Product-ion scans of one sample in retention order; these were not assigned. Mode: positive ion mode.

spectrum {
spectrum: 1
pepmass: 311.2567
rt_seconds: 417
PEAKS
93.069=5
95.084=4
149.059=24
177.128=4
197.153=6
311.256=100
}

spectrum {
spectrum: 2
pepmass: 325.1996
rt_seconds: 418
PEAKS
119.084=1
269.136=11
270.140=1
325.199=100
}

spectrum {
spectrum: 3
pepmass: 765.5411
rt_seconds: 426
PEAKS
471.242=1
762.529=1
763.519=1
765.540=100
}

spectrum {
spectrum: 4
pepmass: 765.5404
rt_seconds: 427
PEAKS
762.522=1
763.467=1
763.520=2
765.541=100
}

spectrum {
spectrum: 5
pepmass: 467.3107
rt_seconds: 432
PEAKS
121.063=7
153.090=6
159.118=6
195.122=9
203.144=6
233.188=7
407.334=7
409.313=6
451.321=9
453.336=8
464.290=7
465.320=24
467.309=100
}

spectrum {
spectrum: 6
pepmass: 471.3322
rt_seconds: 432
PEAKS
125.095=2
133.089=3
135.117=3
141.016=4
159.027=3
161.129=2
169.011=7
175.113=3
187.022=4
189.164=2
195.123=4
197.009=3
215.018=2
243.135=2
399.312=3
407.329=2
453.336=2
454.337=2
455.363=3
468.316=5
469.329=16
471.331=100
}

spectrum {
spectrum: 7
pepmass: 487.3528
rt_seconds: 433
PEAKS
133.098=2
137.129=4
209.077=9
285.183=4
331.191=4
333.207=2
340.273=3
345.206=5
353.285=3
359.222=2
381.280=3
381.317=8
382.317=2
385.238=2
423.328=32
424.331=10
427.322=5
441.342=3
469.332=100
470.337=41
471.339=6
485.344=6
}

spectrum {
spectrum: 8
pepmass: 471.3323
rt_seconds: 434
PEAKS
95.085=2
111.079=1
121.100=3
123.007=4
135.043=2
135.113=2
141.016=4
153.056=2
159.028=2
167.143=2
169.013=5
185.134=2
187.022=3
197.011=2
215.018=2
285.180=2
413.337=2
423.324=4
455.350=2
468.311=3
469.336=25
471.331=100
}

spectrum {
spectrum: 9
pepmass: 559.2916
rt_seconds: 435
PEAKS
142.937=2
439.343=6
440.349=2
479.335=2
480.334=1
517.343=1
519.308=2
520.318=1
556.354=1
557.356=1
557.406=3
559.292=100
}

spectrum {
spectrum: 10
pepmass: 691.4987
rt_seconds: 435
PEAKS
184.071=1
337.100=1
351.148=1
365.136=1
395.368=1
504.320=1
631.418=2
632.416=1
688.470=2
689.378=1
689.484=7
691.499=100
}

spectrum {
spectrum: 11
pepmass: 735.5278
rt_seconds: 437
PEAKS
395.371=1
615.423=1
616.429=1
732.501=3
733.511=5
735.526=100
}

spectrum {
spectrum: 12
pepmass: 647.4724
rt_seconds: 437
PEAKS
129.014=1
337.106=2
469.364=1
629.442=1
644.450=1
645.458=6
647.471=100
}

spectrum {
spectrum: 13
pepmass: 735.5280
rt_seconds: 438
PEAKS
731.508=1
732.498=3
733.504=3
735.529=100
}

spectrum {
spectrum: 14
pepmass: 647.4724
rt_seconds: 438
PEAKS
337.105=2
527.397=1
644.448=1
645.400=1
645.458=5
647.473=100
}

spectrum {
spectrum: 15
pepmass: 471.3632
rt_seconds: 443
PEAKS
95.084=1
107.085=1
109.098=1
121.099=1
123.117=2
133.102=1
161.132=1
177.126=1
219.136=1
245.189=1
366.290=1
367.301=2
383.332=10
384.336=5
425.342=8
426.346=3
435.325=2
453.338=28
454.341=10
455.348=2
469.352=4
471.368=100
}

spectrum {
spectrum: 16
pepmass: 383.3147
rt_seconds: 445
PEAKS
111.037=2
129.047=4
293.178=2
363.317=3
365.306=2
381.267=2
381.331=21
383.315=100
}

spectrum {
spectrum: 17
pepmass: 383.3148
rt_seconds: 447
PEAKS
111.036=2
128.030=2
129.048=3
131.026=2
145.040=3
159.116=1
363.319=4
381.332=10
383.314=100
}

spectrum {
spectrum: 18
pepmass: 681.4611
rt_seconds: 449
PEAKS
125.093=2
337.101=6
338.107=2
349.275=3
353.262=3
365.137=12
366.138=2
411.353=1
613.414=5
614.412=4
647.426=2
678.494=6
679.435=10
681.460=100
}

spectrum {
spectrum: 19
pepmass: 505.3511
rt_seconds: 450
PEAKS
111.041=1
188.064=2
215.087=1
223.096=1
225.109=3
335.223=1
337.168=1
411.370=1
479.346=1
502.382=13
503.374=3
505.352=100
}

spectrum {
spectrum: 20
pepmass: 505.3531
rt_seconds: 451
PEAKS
142.060=1
156.072=1
199.094=1
337.162=1
377.191=1
385.199=1
465.334=2
501.381=1
502.381=14
503.286=1
503.333=2
503.383=4
505.353=100
}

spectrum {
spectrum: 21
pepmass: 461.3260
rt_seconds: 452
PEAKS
107.086=2
127.037=3
293.135=2
381.318=2
458.357=9
459.296=3
459.361=4
461.325=100
}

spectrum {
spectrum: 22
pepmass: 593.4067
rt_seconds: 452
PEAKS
123.114=1
127.036=1
135.114=1
175.107=1
229.161=1
393.362=1
395.364=1
410.354=1
411.363=16
412.371=4
413.372=1
429.375=1
465.256=1
574.440=1
590.360=1
590.437=5
591.303=1
591.389=6
593.407=100
}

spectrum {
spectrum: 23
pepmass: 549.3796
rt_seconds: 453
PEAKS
155.066=2
171.065=1
243.116=1
343.222=1
381.191=1
421.216=1
491.315=1
515.341=1
546.363=1
546.404=2
547.365=4
549.379=100
}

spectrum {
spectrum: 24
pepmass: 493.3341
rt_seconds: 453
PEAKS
109.100=2
120.082=1
135.080=1
271.169=2
344.188=1
383.130=2
436.269=1
439.195=2
449.327=6
450.315=3
491.255=2
491.333=11
493.331=100
}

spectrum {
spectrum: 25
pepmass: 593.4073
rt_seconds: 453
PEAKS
149.130=1
159.115=1
173.129=1
241.189=1
249.112=1
393.354=5
395.371=1
411.363=10
412.368=2
413.368=1
589.440=2
590.434=18
591.396=4
591.437=4
591.881=1
593.406=100
}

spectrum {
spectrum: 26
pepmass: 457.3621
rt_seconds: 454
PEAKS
109.099=7
121.098=11
133.101=7
135.115=6
147.113=7
161.093=6
161.132=13
173.131=6
175.147=17
187.148=10
191.179=6
193.157=17
215.143=13
233.188=5
283.207=7
403.339=8
421.348=71
422.352=32
437.344=15
439.360=33
440.360=11
455.353=100
}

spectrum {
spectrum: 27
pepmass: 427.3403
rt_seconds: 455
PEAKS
107.086=2
135.114=5
147.118=2
157.100=3
158.103=2
159.116=2
161.132=3
175.112=3
183.119=2
185.131=4
197.129=2
198.135=2
209.124=2
229.162=2
340.276=8
381.317=3
391.336=3
393.354=3
411.362=2
425.273=2
425.317=3
427.340=100
}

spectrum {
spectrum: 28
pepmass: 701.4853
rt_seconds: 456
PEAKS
697.975=1
698.453=4
698.975=1
699.465=7
701.486=100
}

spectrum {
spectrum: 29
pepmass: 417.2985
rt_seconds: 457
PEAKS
161.131=5
199.149=6
200.151=5
414.320=9
415.326=7
417.297=100
}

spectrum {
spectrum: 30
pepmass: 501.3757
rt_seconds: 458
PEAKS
215.083=1
441.255=1
442.214=1
498.273=2
498.326=1
499.350=3
501.376=100
}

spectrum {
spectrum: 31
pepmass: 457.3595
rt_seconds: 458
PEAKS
95.082=20
109.098=24
123.116=25
133.097=25
135.078=20
135.117=34
161.130=36
173.021=16
173.131=30
175.152=20
177.126=19
201.162=34
207.171=30
217.157=18
299.164=18
303.197=18
327.264=20
421.347=100
422.351=40
437.339=20
439.351=39
455.356=87
}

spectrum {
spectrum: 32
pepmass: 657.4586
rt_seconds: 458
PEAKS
449.303=2
653.935=2
654.450=2
654.503=1
655.445=6
657.459=100
}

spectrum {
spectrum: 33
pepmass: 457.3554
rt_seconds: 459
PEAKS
107.084=3
109.099=2
119.083=2
121.099=2
123.118=2
133.100=3
135.116=2
147.115=2
149.095=2
159.116=2
161.132=3
191.104=2
193.120=3
247.170=2
251.165=2
287.237=2
411.326=2
421.349=3
439.320=3
440.350=2
455.342=2
457.355=100
}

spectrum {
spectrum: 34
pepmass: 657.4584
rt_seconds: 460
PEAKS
85.100=1
131.084=1
267.121=1
481.265=1
653.941=1
654.453=3
654.937=1
655.444=7
657.459=100
}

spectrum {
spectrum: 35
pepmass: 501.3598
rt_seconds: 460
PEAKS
161.132=2
498.324=2
498.359=5
499.364=8
501.359=100
}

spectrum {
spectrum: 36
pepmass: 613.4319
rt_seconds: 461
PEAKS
73.062=1
317.175=1
394.349=1
425.331=1
609.917=2
610.345=2
610.414=2
611.307=1
611.414=5
613.431=100
}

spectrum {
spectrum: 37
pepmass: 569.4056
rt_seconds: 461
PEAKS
311.299=1
368.355=6
566.383=2
567.389=20
569.404=100
}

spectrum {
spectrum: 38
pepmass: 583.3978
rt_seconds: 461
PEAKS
133.085=2
399.307=3
558.020=2
581.343=2
581.406=7
583.394=100
}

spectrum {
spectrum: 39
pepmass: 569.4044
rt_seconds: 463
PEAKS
119.086=1
189.168=1
233.079=1
368.353=1
369.359=1
447.293=1
566.360=1
566.902=1
567.384=6
569.405=100
}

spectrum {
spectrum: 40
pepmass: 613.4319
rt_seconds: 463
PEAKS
133.088=1
317.173=1
393.348=1
394.359=4
411.361=1
412.366=2
609.905=1
610.357=3
610.416=3
611.316=1
611.417=7
613.431=100
}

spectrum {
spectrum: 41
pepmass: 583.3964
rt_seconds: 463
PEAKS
80.946=4
152.994=5
180.992=6
207.101=5
216.991=6
219.005=4
235.003=7
244.983=5
262.995=8
383.290=4
431.404=4
580.386=9
580.891=5
581.400=20
583.397=100
}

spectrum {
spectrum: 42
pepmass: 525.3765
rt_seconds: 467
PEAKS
487.372=1
507.414=2
522.343=1
523.363=11
525.378=100
}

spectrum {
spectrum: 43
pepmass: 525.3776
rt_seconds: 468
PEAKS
466.300=1
508.417=2
522.387=2
522.605=2
523.290=2
523.362=9
525.377=100
}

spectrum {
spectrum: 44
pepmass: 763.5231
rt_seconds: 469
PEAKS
759.530=3
760.532=12
761.452=4
761.538=26
763.520=100
}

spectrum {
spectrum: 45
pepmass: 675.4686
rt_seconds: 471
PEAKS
167.107=1
337.102=1
365.138=2
487.355=1
672.478=4
672.946=2
673.491=6
675.468=100
}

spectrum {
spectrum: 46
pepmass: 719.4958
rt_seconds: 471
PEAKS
337.105=16
424.236=4
716.451=6
716.509=31
716.956=6
717.517=50
717.971=7
719.498=100
}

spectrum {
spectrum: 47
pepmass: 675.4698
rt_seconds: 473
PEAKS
337.102=5
349.178=5
365.133=7
366.143=3
672.476=15
672.939=10
673.487=35
673.936=3
675.467=100
}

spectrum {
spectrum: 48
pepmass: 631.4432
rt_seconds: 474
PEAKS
141.089=3
195.093=3
305.160=4
319.226=4
505.286=4
615.477=3
628.412=29
628.447=23
628.915=19
629.413=21
629.458=30
629.909=6
631.443=100
}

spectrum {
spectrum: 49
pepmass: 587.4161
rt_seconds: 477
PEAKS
135.115=8
140.069=6
233.115=5
261.135=5
262.134=4
295.190=5
313.210=5
317.179=5
411.363=63
412.370=6
584.385=33
584.422=20
584.887=15
585.384=27
585.438=33
587.415=100
}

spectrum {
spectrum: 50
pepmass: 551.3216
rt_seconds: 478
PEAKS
162.989=1
295.196=1
331.211=1
393.192=1
395.204=1
421.184=2
449.190=1
449.253=10
450.257=3
451.266=6
452.273=2
477.246=11
478.251=3
479.284=1
495.258=4
496.259=1
515.308=1
519.310=2
549.307=3
549.374=2
551.321=100
}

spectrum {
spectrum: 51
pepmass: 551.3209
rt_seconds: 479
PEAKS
393.187=3
449.251=13
450.253=4
451.264=5
452.276=2
477.248=11
478.242=1
493.238=2
495.256=5
519.305=8
520.318=2
548.367=2
549.307=4
549.371=7
551.321=100
}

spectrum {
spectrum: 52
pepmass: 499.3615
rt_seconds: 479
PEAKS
123.120=4
496.338=16
497.375=16
499.362=100
}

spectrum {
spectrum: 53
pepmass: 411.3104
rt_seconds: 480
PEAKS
81.071=3
95.083=3
123.119=4
159.119=4
173.094=18
191.107=15
231.137=4
411.309=100
}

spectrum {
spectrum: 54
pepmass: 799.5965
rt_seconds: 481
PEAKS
147.115=2
337.102=2
485.352=2
487.305=2
796.561=4
797.564=7
799.595=100
}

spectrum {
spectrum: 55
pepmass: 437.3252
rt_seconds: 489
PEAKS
109.099=9
121.100=5
161.131=5
163.144=6
173.131=10
175.151=6
241.192=5
311.272=29
312.283=6
324.288=10
435.337=8
437.327=100
}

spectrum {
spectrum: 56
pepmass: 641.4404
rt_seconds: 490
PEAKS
305.158=3
499.275=2
571.394=1
638.407=2
639.317=1
639.452=5
641.439=100
}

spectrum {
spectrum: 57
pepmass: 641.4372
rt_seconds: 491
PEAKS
157.083=1
305.159=2
499.267=1
638.427=3
639.417=3
639.481=2
641.437=100
}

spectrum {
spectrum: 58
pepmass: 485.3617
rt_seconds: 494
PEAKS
441.339=2
445.310=6
483.364=6
485.361=100
}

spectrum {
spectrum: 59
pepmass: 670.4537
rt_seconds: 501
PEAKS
551.369=5
667.395=2
667.465=10
667.513=8
668.454=4
668.518=5
670.459=100
}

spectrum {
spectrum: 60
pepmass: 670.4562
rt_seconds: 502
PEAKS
121.099=2
337.099=2
667.506=10
668.452=4
668.510=3
668.949=2
670.460=100
}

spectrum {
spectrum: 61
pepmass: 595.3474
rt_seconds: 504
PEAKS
465.214=3
517.341=2
539.286=12
540.286=2
592.428=2
593.319=3
593.371=4
593.468=2
595.347=100
}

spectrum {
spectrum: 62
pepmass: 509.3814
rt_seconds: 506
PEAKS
109.098=6
119.085=5
147.117=5
173.077=5
175.142=7
189.162=10
191.179=4
201.163=5
203.178=23
337.098=4
507.351=7
507.390=7
509.384=100
}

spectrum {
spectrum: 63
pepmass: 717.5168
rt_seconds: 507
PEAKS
337.105=4
389.248=4
603.434=3
604.402=3
714.506=4
714.966=4
715.369=4
715.497=23
717.513=100
}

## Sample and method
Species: Homo sapiens
MS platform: maXis
Sample: treatment: before probiotic supplement; clinical group: pregnant; material: rectal swab; method: C18 RP-UHPLC, positive, Bruker maXis Impact
Study: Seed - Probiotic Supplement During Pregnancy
